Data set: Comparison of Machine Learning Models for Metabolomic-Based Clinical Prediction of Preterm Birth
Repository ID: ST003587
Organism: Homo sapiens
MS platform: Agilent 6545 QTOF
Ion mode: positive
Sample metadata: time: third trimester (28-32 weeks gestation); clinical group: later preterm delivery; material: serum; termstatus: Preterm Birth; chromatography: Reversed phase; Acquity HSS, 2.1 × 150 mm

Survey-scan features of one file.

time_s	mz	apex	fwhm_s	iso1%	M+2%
295	182.190	1.2e3	4	-	-
295	865.505	7.3e2	12	-	-
295	920.538	7.0e2	11	-	-
296	199.094	1.9e3	4	-	-
296	265.140	1.3e3	12	-	-
296	337.699	1.3e3	3	36	-
296	486.189	9.6e2	3	50	-
296	652.407	7.4e2	3	-	-
296	243.119	4.2e3	9	11	-
296	345.187	8.2e2	8	-	-
296	297.094	7.3e2	4	-	-
296	971.371	7.2e2	4	59	-
297	435.218	1.0e3	7	-	-
297	199.130	7.1e2	5	-	-
297	948.550	7.1e2	16	-	-
297	275.124	1.0e3	15	-	-
297	572.359	8.0e2	16	58	-
297	109.064	2.8e3	3	10	-
297	169.086	2.6e3	4	13	-
297	178.086	1.5e3	3	-	-
298	132.080	8.5e2	4	-	-
298	279.181	3.7e3	3	15	-
298	465.265	2.8e3	6	18	-
298	210.109	1.3e3	4	-	-
298	183.101	1.3e3	4	-	-
298	121.089	8.5e2	3	-	-
298	636.371	7.7e2	20	45	-
298	140.094	3.1e3	3	-	-
298	213.146	1.6e3	4	-	-
298	263.124	1.0e3	6	-	-
298	327.140	7.4e2	12	-	-
299	382.187	1.0e3	3	36	-
299	124.533	9.9e2	4	-	-
299	165.088	1.7e3	3	-	-
299	706.413	8.0e2	18	-	-
299	705.411	1.9e3	15	73	-
299	211.131	1.5e3	4	-	-
300	337.110	1.0e3	3	-	-
300	179.064	5.7e3	4	11	-
300	761.448	1.6e3	15	-	-
300	347.166	1.8e3	4	36	-
300	281.098	1.7e3	6	15	-
301	207.098	2.9e3	5	-	-
301	816.479	1.8e3	13	64	-
301	231.122	1.7e3	3	-	-
301	760.945	1.5e3	14	48	-
301	175.073	1.3e3	4	-	-
301	359.712	1.3e3	3	36	-
301	164.557	8.7e2	3	-	-
301	372.224	8.1e2	3	-	-
301	701.391	2.1e3	3	36	-
301	351.199	1.3e3	3	38	-
301	213.110	1.2e3	5	-	-
302	816.980	1.4e3	14	24	-
302	279.119	2.1e3	5	16	-
302	928.549	9.2e2	16	-	-
303	361.182	1.9e3	8	-	-
303	171.101	1.6e3	8	-	-
303	872.013	1.3e3	14	64	-
303	167.038	1.3e3	3	-	-
303	188.128	1.1e3	4	-	-
303	153.090	3.6e3	4	8	-
303	125.541	1.5e3	4	-	-
303	255.053	8.7e2	4	-	-
303	114.091	2.1e3	4	-	-
303	181.084	1.6e3	4	-	-
304	219.098	2.2e3	4	15	-
304	872.515	1.7e3	13	-	-
304	928.048	1.4e3	14	31	-
305	199.094	5.3e3	3	10	-
305	983.582	1.5e3	13	43	-
305	244.107	1.1e3	4	-	-
305	158.063	1.0e3	4	-	-
305	227.089	8.6e2	4	-	-
305	155.070	8.5e2	6	-	-
305	479.244	7.7e2	6	-	-
305	401.177	2.6e3	3	21	-
305	188.070	8.7e2	4	-	-
305	317.156	2.1e3	4	13	-
305	124.557	2.0e3	7	-	-
305	509.291	1.5e3	6	-	-
306	251.184	3.7e3	5	16	-
306	335.137	2.8e3	5	14	-
306	927.547	1.4e3	15	-	-
306	212.059	1.3e3	6	-	-
306	359.166	1.1e3	3	-	-
306	984.083	9.3e2	12	67	-
306	150.089	1.4e3	7	-	-
306	221.078	1.1e3	4	-	-
306	369.180	1.1e3	4	42	-
306	145.070	2.4e3	6	-	-
306	177.089	1.9e3	3	-	-
307	384.203	4.0e3	3	35	-
307	213.145	2.5e3	4	-	-
307	104.044	1.2e3	6	-	-
307	983.080	1.0e3	14	-	-
307	381.725	8.1e2	3	41	-
307	745.417	7.8e2	4	-	-
307	189.088	4.6e3	3	12	-
308	233.115	1.1e3	7	-	-
308	239.089	3.0e3	9	-	-
308	125.096	1.3e3	10	-	-
308	483.292	9.8e2	3	-	-
309	228.121	1.0e3	3	-	-
310	109.101	7.9e2	5	-	-
310	167.070	7.5e2	3	-	-
310	232.984	1.5e3	8	-	-
310	165.089	8.8e2	3	-	-
310	157.133	3.1e3	3	-	-
310	247.093	2.5e3	4	15	-
311	163.549	9.7e2	3	-	-
311	143.036	7.2e2	4	-	-
311	406.215	2.5e3	4	35	-
311	287.145	1.6e3	11	-	-
311	256.165	1.3e3	3	-	-
312	249.109	3.4e3	5	11	-
312	240.120	2.6e3	4	-	-
312	436.258	1.3e3	7	-	-
312	313.125	1.0e3	4	-	-
312	187.084	7.9e2	3	-	-
312	267.155	2.7e3	3	16	-
312	164.104	2.2e3	3	-	-
312	405.208	1.9e3	7	-	-
312	131.085	1.1e3	3	-	-
312	553.317	9.7e2	5	-	-
312	165.102	9.4e2	3	-	-
312	224.126	8.0e2	3	-	-
313	249.078	8.1e2	4	-	-
313	188.083	1.3e3	3	-	-
313	128.026	7.7e2	4	-	-
314	135.044	3.1e3	3	-	-
314	263.124	2.6e3	3	21	-
314	107.512	2.1e3	3	-	-
314	167.106	8.6e2	5	-	-
314	86.999	7.9e2	3	-	-
314	249.132	7.7e2	3	-	-
314	207.158	2.9e3	11	-	-
314	291.111	4.3e3	11	-	-
314	134.096	1.5e3	3	-	-
315	217.106	1.5e3	4	-	-
315	317.192	5.2e3	9	15	-
315	123.056	2.7e3	10	-	-
315	135.080	8.3e2	8	-	-
315	131.107	7.4e2	8	-	-
315	312.143	1.3e3	4	-	-
315	403.192	1.3e3	3	-	-
315	491.490	1.2e3	4	56	-
316	255.120	2.9e3	8	12	-
316	731.756	1.8e3	4	85	-
316	728.748	1.6e3	4	74	-
316	736.731	1.0e3	4	61	-
316	283.114	4.7e3	4	13	-
316	130.123	4.6e3	3	8	-
316	428.229	1.3e3	3	44	-
316	725.743	1.1e3	4	62	-
316	739.740	1.1e3	4	69	-
317	386.239	8.4e2	4	-	-
318	321.130	5.0e3	7	13	-
318	209.078	1.1e3	6	-	-
318	295.150	4.2e3	12	15	-
318	353.119	1.5e3	3	-	-
319	239.126	2.7e3	4	-	-
320	479.281	5.6e3	6	-	-
320	327.140	2.8e3	4	15	-
320	449.234	1.3e3	8	-	-
320	288.126	8.0e2	3	-	-
320	186.148	1.6e3	4	-	-
320	287.124	1.4e3	3	-	-
320	257.135	2.5e3	9	13	-
321	450.241	1.1e3	4	30	-
321	480.284	9.6e2	7	-	-
321	223.094	5.3e3	7	10	-
321	231.023	1.4e3	3	-	-
321	149.045	9.8e2	4	-	-
321	247.129	8.0e2	4	-	-
321	275.088	8.0e2	5	-	-
321	197.078	2.3e3	4	-	-
321	362.221	1.4e3	10	-	-
322	245.114	5.3e3	4	14	-
322	265.104	1.2e3	13	-	-
323	293.135	2.1e3	9	17	-
323	243.119	2.0e3	3	-	-
323	112.084	1.8e3	9	-	-
323	250.074	7.4e2	10	-	-
323	249.109	3.7e3	6	-	-
324	153.090	3.0e3	10	11	-
324	171.101	2.1e3	12	-	-
324	240.193	1.6e3	3	-	-
324	447.218	1.3e3	3	26	-
324	209.048	3.1e3	10	12	-
324	385.158	9.2e2	5	-	-
324	472.255	7.0e2	3	-	-
324	125.541	2.7e3	12	-	-
324	167.038	1.9e3	9	-	-
324	125.096	1.4e3	12	-	-
324	96.022	7.7e2	9	-	-
324	263.148	7.1e2	3	-	-
325	190.075	7.8e2	7	-	-
325	219.098	5.3e3	3	11	-
325	197.116	1.6e3	3	-	-
325	277.140	1.6e3	4	-	-
325	208.064	1.1e3	9	-	-
325	151.051	7.4e2	8	-	-
325	305.134	1.1e3	13	-	-
326	213.120	1.0e3	4	-	-
326	331.171	8.8e2	12	-	-
326	638.723	3.4e3	3	58	-
326	91.054	7.2e2	10	-	-
326	523.307	3.3e3	7	-	-
326	619.750	3.3e3	3	52	-
326	286.200	1.8e3	3	-	-
326	630.740	1.5e3	4	70	-
326	272.163	1.1e3	3	-	-
327	369.150	1.6e3	5	21	-
327	163.133	5.6e3	3	8	-
327	107.070	1.1e3	4	-	-
327	145.017	9.0e2	3	-	-
327	524.310	7.8e2	7	-	-
328	101.043	1.1e3	3	-	-
328	355.135	9.6e2	5	-	-
328	493.259	9.1e2	8	-	-
328	209.115	4.6e3	5	-	-
328	221.078	3.2e3	4	-	-
329	283.114	1.7e3	5	20	-
329	183.063	7.8e2	4	-	-
329	279.119	2.4e3	8	19	-
329	359.007	7.7e2	4	-	-
329	481.398	7.2e2	4	-	-
329	109.064	1.0e3	5	-	-
330	123.080	5.2e3	3	10	-
330	282.205	1.5e3	4	22	-
330	213.049	2.3e3	4	-	-
330	287.145	9.8e2	5	-	-
331	273.168	4.2e3	3	15	-
331	165.067	1.1e3	4	-	-
331	227.126	2.9e3	5	-	-
331	139.006	1.3e3	4	-	-
331	491.244	1.2e3	3	24	-
331	180.033	1.0e3	4	-	-
331	211.094	2.8e3	5	-	-
331	227.059	2.5e3	4	16	-
331	268.085	7.6e2	4	-	-
332	134.546	2.9e3	3	-	-
332	233.075	2.5e3	7	-	-
332	309.166	1.4e3	9	-	-
332	208.087	7.7e2	2	-	-
332	271.151	3.2e3	13	17	-
332	309.130	2.5e3	4	15	-
332	191.115	1.5e3	7	-	-
332	262.237	7.8e2	3	-	-
333	233.137	1.1e3	4	-	-
333	156.560	9.9e2	4	-	-
333	215.127	2.4e3	4	11	-
333	321.130	1.9e3	10	20	-
333	567.333	1.7e3	6	-	-
333	375.197	1.2e3	9	35	-
333	216.195	1.3e3	3	-	-
334	154.122	3.7e3	3	9	-
334	291.119	1.5e3	5	20	-
335	277.102	1.7e3	5	-	-
335	206.996	7.5e2	3	-	-
335	202.017	5.1e3	3	9	-
335	329.156	2.0e3	10	-	-
335	217.989	1.8e3	3	-	-
335	219.060	1.4e3	3	-	-
335	234.993	1.1e3	4	-	-
335	213.073	8.5e2	4	-	-
335	167.008	8.0e2	3	-	-
336	208.034	2.3e3	4	-	-
336	231.170	1.5e3	4	-	-
336	339.017	1.3e3	3	-	-
336	283.027	1.2e3	3	-	-
336	253.038	8.9e2	3	-	-
336	262.987	8.8e2	5	-	-
336	324.053	7.6e2	3	-	-
336	197.115	2.6e3	5	12	-
337	267.120	3.5e3	13	13	-
337	450.274	1.6e3	8	-	-
337	280.153	7.2e2	4	-	-
337	331.150	3.4e3	3	19	-
337	281.098	3.2e3	5	14	-
337	237.145	1.4e3	6	-	-
337	535.270	7.5e2	3	-	-
338	285.166	3.2e3	3	13	-
338	319.150	1.9e3	3	-	-
338	611.359	1.1e3	7	32	-
338	139.075	7.0e2	5	-	-
338	271.114	1.0e3	6	-	-
338	351.109	1.0e3	3	-	-
338	188.000	8.7e2	4	-	-
338	211.064	7.3e2	8	-	-
338	275.079	3.1e3	4	11	-
338	213.110	2.6e3	7	-	-
338	109.101	2.1e3	5	-	-
338	307.150	2.0e3	7	23	-
338	99.080	1.6e3	3	-	-
338	238.141	1.4e3	3	-	-
338	172.028	1.2e3	4	-	-
338	191.128	1.1e3	3	-	-
338	208.130	1.1e3	8	-	-
338	71.085	7.3e2	4	-	-
339	217.081	5.2e3	6	11	-
339	210.101	3.4e3	2	21	-
339	135.554	2.5e3	4	-	-
339	177.088	2.1e3	7	-	-
339	292.069	1.4e3	3	-	-
339	201.096	8.8e2	3	-	-
339	319.113	7.8e2	4	-	-
339	131.001	3.6e3	3	-	-
339	127.112	1.1e3	5	-	-
339	337.124	9.1e2	5	-	-
339	419.223	1.4e3	8	-	-
339	126.549	1.3e3	4	-	-
339	186.221	1.2e3	4	-	-
339	155.106	8.4e2	6	-	-
340	167.118	4.0e3	4	11	-
340	265.140	1.6e3	17	-	-
340	303.119	1.4e3	4	-	-
340	191.031	1.4e3	4	-	-
340	254.106	9.1e2	5	-	-
341	273.120	9.8e2	3	-	-
341	299.145	9.4e2	13	-	-
341	234.112	3.0e3	3	-	-
341	188.106	8.6e2	3	-	-
341	315.104	7.5e2	7	-	-
341	235.129	1.3e3	5	-	-
342	122.096	1.2e3	8	-	-
342	205.083	4.6e3	4	-	-
342	220.131	4.3e3	3	-	-
342	198.148	9.5e2	4	-	-
342	339.186	7.1e2	5	-	-
343	180.107	8.4e2	5	-	-
343	181.120	7.6e2	5	-	-
343	239.124	2.2e3	5	-	-
343	494.300	1.5e3	8	-	-
343	275.124	9.6e2	3	-	-
344	267.155	1.6e3	5	-	-
344	207.158	1.6e3	4	-	-
344	235.093	1.2e3	17	-	-
344	199.094	1.3e3	4	-	-
344	139.111	7.2e2	5	-	-
344	312.216	1.5e3	3	20	-
344	261.109	9.9e2	4	-	-
344	192.065	7.9e2	3	-	-
345	333.143	3.2e3	4	-	-
345	287.145	2.0e3	4	-	-
345	232.093	1.0e3	3	-	-
345	254.101	7.0e2	3	-	-
345	278.174	7.7e2	3	-	-
346	245.174	1.3e3	3	-	-
346	280.164	8.1e2	4	-	-
346	309.226	7.3e2	8	-	-
346	255.120	5.4e3	5	10	-
346	463.249	1.4e3	9	-	-
346	361.201	7.4e2	6	-	-
346	174.091	7.1e2	5	-	-
347	224.125	2.3e3	3	-	-
347	310.200	2.4e3	5	21	-
347	355.125	1.3e3	3	-	-
347	397.145	1.1e3	5	-	-
347	98.984	3.8e3	4	-	-
347	155.046	1.0e3	4	-	-
348	537.323	5.3e3	7	22	-
348	343.135	1.3e3	3	-	-
349	207.098	4.3e3	10	15	-
349	309.130	1.7e3	6	16	-
349	169.086	1.5e3	14	-	-
349	238.141	1.4e3	4	-	-
349	164.071	7.1e2	3	-	-
350	200.127	2.5e3	3	-	-
350	300.215	1.2e3	3	-	-
350	359.007	1.0e3	3	-	-
350	274.140	9.9e2	4	-	-
350	228.120	2.2e3	3	-	-
350	507.275	1.0e3	9	26	-
350	269.099	8.2e2	6	-	-
350	311.109	7.8e2	8	-	-
350	206.114	1.0e3	3	-	-
350	251.089	4.2e3	9	12	-
350	205.082	3.3e3	3	-	-
350	327.176	7.9e2	6	-	-
351	225.109	2.4e3	3	-	-
351	161.064	2.0e3	6	-	-
351	112.990	1.4e3	4	-	-
351	343.066	1.2e3	4	-	-
351	425.211	9.2e2	3	-	-
351	292.069	5.2e3	5	9	-
351	482.189	4.9e3	3	18	-
351	172.028	4.8e3	4	7	-
351	434.158	3.2e3	3	23	-
351	281.098	3.1e3	4	12	-
351	191.128	2.8e3	3	-	-
351	247.085	2.7e3	3	-	-
351	405.205	1.7e3	3	-	-
351	155.038	1.6e3	4	-	-
351	273.109	1.3e3	4	-	-
351	321.123	9.9e2	2	-	-
351	223.049	9.7e2	3	-	-
351	419.194	9.0e2	3	-	-
351	337.092	8.9e2	3	-	-
